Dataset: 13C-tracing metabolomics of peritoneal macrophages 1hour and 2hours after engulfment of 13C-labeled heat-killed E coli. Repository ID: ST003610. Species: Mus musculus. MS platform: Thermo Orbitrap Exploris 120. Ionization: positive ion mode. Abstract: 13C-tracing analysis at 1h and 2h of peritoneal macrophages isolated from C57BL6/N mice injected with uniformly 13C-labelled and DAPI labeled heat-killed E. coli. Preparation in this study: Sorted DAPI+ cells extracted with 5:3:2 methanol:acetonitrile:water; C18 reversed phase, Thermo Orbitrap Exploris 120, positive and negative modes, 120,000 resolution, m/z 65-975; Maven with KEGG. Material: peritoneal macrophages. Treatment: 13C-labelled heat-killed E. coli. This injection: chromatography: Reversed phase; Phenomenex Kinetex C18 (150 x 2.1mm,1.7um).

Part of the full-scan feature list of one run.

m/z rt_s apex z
519.325 150 4.7e4 -
507.369 150 4.6e4 -
464.314 150 6.6e5 1
860.667 150 1.9e5 1
327.251 150 1.9e5 1
337.144 150 8.6e4 -
463.131 150 8.3e4 -
485.113 150 7.3e4 -
305.269 150 6.9e4 -
322.295 150 6.6e4 -
371.277 150 5.4e4 -
350.327 150 4.5e4 -
487.299 150 4.4e4 -
110.522 150 8.6e4 -
485.356 150 5.3e4 -
430.914 150 5.2e4 -
112.520 151 1.2e5 -
710.514 151 5.0e4 -
486.296 151 1.5e5 -
283.224 151 1.1e5 -
463.343 151 5.3e4 -
487.833 151 4.7e4 -
602.429 151 9.8e4 2
580.918 151 5.8e4 -
465.820 151 5.8e4 -
583.396 151 5.5e4 -
444.308 151 5.1e4 -
456.405 151 7.7e4 -
624.443 151 5.9e4 -
748.528 151 4.7e4 -
560.881 152 7.3e4 2
362.926 152 7.2e4 -
178.134 152 4.5e4 -
192.124 152 1.7e5 -
580.416 152 8.2e4 -
233.151 152 6.1e4 -
183.124 152 5.5e4 -
168.150 152 4.3e4 -
378.321 152 1.7e5 -
558.403 152 1.0e5 2
